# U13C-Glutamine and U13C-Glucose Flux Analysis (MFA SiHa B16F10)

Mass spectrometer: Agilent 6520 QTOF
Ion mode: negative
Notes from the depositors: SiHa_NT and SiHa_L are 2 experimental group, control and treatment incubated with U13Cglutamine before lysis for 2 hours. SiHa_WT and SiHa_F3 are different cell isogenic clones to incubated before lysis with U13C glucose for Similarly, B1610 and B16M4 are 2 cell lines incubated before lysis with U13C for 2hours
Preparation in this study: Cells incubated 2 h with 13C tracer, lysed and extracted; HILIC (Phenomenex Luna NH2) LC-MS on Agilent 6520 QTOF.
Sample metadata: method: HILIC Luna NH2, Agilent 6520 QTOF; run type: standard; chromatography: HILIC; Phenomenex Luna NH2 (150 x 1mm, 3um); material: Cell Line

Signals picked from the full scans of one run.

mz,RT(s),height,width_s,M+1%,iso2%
389.307,597,1.1e3,62,-,-
211.076,598,1.4e3,13,-,-
192.069,598,1.3e3,91,-,-
389.117,598,8.3e2,56,-,-
326.029,600,1.2e3,17,-,-
199.170,600,9.5e2,45,-,-
347.093,600,8.1e2,32,-,-
392.293,601,1.4e3,21,-,-
519.113,601,9.0e2,32,-,-
156.949,602,9.4e2,9,-,-
241.216,603,7.5e2,36,-,-
227.201,604,1.4e3,125,-,-
318.150,604,9.7e2,40,-,-
292.890,606,9.7e2,27,-,-
345.088,607,1.5e3,13,-,-
290.062,608,7.8e2,31,-,-
211.071,609,1.2e3,8,-,-
327.023,609,1.0e3,18,-,-
417.069,609,7.5e2,10,-,-
339.034,610,8.9e2,59,-,-
291.100,611,9.7e2,40,-,-
134.973,611,7.4e2,7,-,-
334.137,612,7.8e2,6,-,-
406.162,613,1.1e3,14,43,-
263.004,615,1.1e3,47,-,-
253.018,615,1.0e3,31,-,-
208.071,617,1.7e3,46,-,-
334.143,617,8.9e2,50,-,-
465.164,618,1.3e3,21,-,-
186.971,619,8.2e2,16,-,-
432.254,620,7.8e2,10,-,-
318.145,621,8.2e2,19,-,-
233.923,622,1.3e3,24,-,-
254.957,622,9.6e2,18,-,-
635.206,622,9.4e2,23,-,-
417.076,623,9.6e2,8,-,-
406.155,623,9.6e2,10,-,-
270.975,623,7.5e2,19,-,-
276.051,623,7.4e2,32,-,-
304.064,624,1.4e3,15,-,-
234.920,624,7.8e2,6,-,-
211.073,625,1.1e3,17,-,-
253.022,626,1.2e3,27,-,-
326.032,626,1.1e3,36,-,-
406.160,627,1.0e3,6,-,-
119.976,627,8.2e2,30,-,-
263.103,627,7.5e2,8,-,-
257.042,627,7.4e2,12,-,-
392.289,628,1.4e3,45,-,-
386.817,629,7.9e2,78,-,-
186.974,630,8.8e2,61,-,-
209.069,630,7.4e2,35,-,-
177.042,631,1.4e3,8,-,-
291.101,631,9.4e2,14,-,-
241.215,631,8.7e2,17,-,-
161.010,632,1.4e3,9,-,-
121.032,632,7.9e2,14,-,-
138.021,634,8.9e2,9,-,-
318.150,634,8.0e2,19,-,-
285.047,635,9.7e2,36,-,-
353.142,636,8.3e2,37,-,-
292.890,637,1.3e3,34,31,-
289.062,638,1.3e3,53,-,-
161.014,638,1.0e3,5,-,-
406.162,639,1.0e3,7,-,-
201.022,639,7.4e2,7,-,-
254.960,640,1.1e3,26,-,-
208.070,641,1.7e3,135,-,-
253.017,641,1.1e3,17,-,-
635.211,641,8.3e2,7,-,-
275.107,642,1.7e3,10,-,-
318.147,642,9.2e2,30,-,-
176.927,642,8.0e2,19,-,-
233.046,643,1.4e3,19,-,-
599.229,643,7.6e2,25,-,-
326.027,645,8.8e2,41,-,-
389.115,645,7.9e2,6,-,-
120.035,646,9.3e2,22,-,-
442.136,646,9.1e2,49,-,-
241.219,646,7.7e2,6,-,-
211.077,647,1.0e3,30,-,-
254.905,647,8.7e2,17,-,-
125.041,649,1.0e3,20,-,-
254.955,649,1.0e3,7,-,-
306.065,650,9.2e2,8,-,-
635.203,650,7.9e2,10,-,-
275.106,651,1.5e3,30,-,-
347.094,651,8.3e2,18,-,-
288.908,653,1.5e3,84,-,-
310.901,653,9.9e2,40,-,-
292.893,655,1.2e3,9,-,-
146.027,655,1.0e3,68,-,-
288.069,655,9.9e2,43,-,-
392.291,656,1.1e3,52,-,-
233.922,657,1.4e3,13,-,-
125.044,657,1.2e3,19,-,-
120.039,658,1.1e3,7,-,-
329.093,658,8.9e2,80,-,-
290.065,658,8.5e2,50,-,-
253.020,659,1.3e3,15,-,-
161.010,661,1.1e3,42,-,-
331.101,661,9.0e2,15,-,-
334.142,661,8.7e2,36,-,-
330.078,661,8.4e2,13,-,-
233.047,662,1.5e3,21,-,-
367.242,663,8.2e2,28,-,-
237.089,663,7.6e2,16,-,-
288.065,664,1.1e3,11,-,-
263.007,666,1.1e3,14,-,-
245.043,666,7.9e2,40,-,-
128.035,667,1.7e3,17,-,-
334.143,667,9.0e2,12,-,-
465.172,668,1.1e3,10,-,-
276.054,668,7.4e2,10,-,-
406.157,671,1.2e3,33,-,-
171.138,672,1.1e3,53,-,-
214.914,672,7.9e2,8,-,-
329.091,673,7.8e2,21,-,-
253.020,674,1.2e3,19,-,-
209.065,674,7.6e2,9,-,-
330.087,674,7.6e2,7,-,-
250.073,674,7.4e2,7,-,-
389.118,675,9.3e2,97,-,-
288.908,676,1.7e3,54,-,-
261.124,676,7.5e2,17,-,-
331.094,677,7.4e2,10,-,-
327.020,678,1.0e3,13,-,-
334.140,678,8.6e2,6,-,-
129.092,678,7.8e2,4,-,-
120.037,679,1.1e3,58,-,-
233.924,680,1.3e3,49,-,-
248.043,680,8.9e2,19,-,-
339.034,681,8.7e2,8,-,-
364.888,681,7.4e2,59,-,-
361.188,684,9.1e2,54,-,-
261.057,686,9.9e2,26,-,-
347.097,686,8.5e2,12,-,-
332.089,687,8.2e2,11,-,-
263.004,687,8.0e2,43,-,-
287.911,687,7.3e2,58,-,-
310.903,688,1.2e3,53,-,-
288.071,689,9.6e2,22,-,-
292.891,690,1.5e3,33,-,-
275.105,690,1.5e3,34,-,-
334.143,690,8.8e2,52,-,-
475.300,690,7.7e2,12,-,-
289.066,691,1.2e3,10,-,-
465.168,691,1.1e3,4,-,-
276.048,691,8.0e2,11,-,-
339.030,692,9.1e2,10,-,-
330.083,692,8.1e2,26,-,-
331.100,693,1.0e3,22,-,-
202.050,693,7.6e2,12,-,-
433.284,694,7.9e2,7,-,-
406.163,695,8.5e2,19,-,-
327.019,696,1.2e3,8,-,-
318.148,696,1.2e3,42,-,-
248.045,696,9.3e2,31,-,-
329.096,696,8.7e2,45,-,-
285.048,696,7.9e2,11,-,-
234.923,697,1.3e3,55,-,-
209.067,697,1.1e3,48,-,-
465.162,697,1.0e3,12,-,-
61.989,697,9.9e2,22,-,-
388.135,697,9.6e2,59,-,-
304.062,698,1.5e3,74,-,-
339.036,698,9.2e2,35,-,-
274.054,699,1.7e3,50,-,-
288.066,699,9.8e2,58,-,-
291.099,699,8.7e2,33,-,-
261.124,699,8.4e2,11,-,-
292.892,700,1.6e3,42,-,-
254.906,700,8.1e2,15,-,-
276.050,702,9.1e2,17,-,-
327.023,702,9.1e2,13,-,-
257.049,702,8.7e2,19,-,-
432.261,704,8.2e2,41,-,-
250.075,704,7.2e2,19,-,-
473.281,705,7.4e2,10,-,-
245.043,706,8.0e2,32,-,-
236.992,708,7.3e2,54,-,-
274.051,709,1.7e3,10,-,-
253.018,709,1.1e3,14,-,-
217.005,709,7.8e2,20,-,-
331.103,710,1.2e3,16,-,-
188.938,710,1.1e3,4,-,-
233.922,711,1.3e3,5,-,-
163.025,711,1.0e3,20,-,-
433.291,711,8.7e2,59,-,-
361.190,711,7.7e2,14,-,-
275.108,712,1.3e3,10,-,-
289.067,712,1.1e3,11,-,-
347.090,712,9.1e2,15,-,-
156.948,713,1.6e3,112,-,-
253.021,713,1.3e3,47,-,-
327.023,714,8.1e2,9,-,-
465.152,714,8.0e2,7,-,-
196.994,714,7.6e2,4,-,-
304.062,715,1.4e3,149,-,-
336.901,716,7.6e2,27,-,-
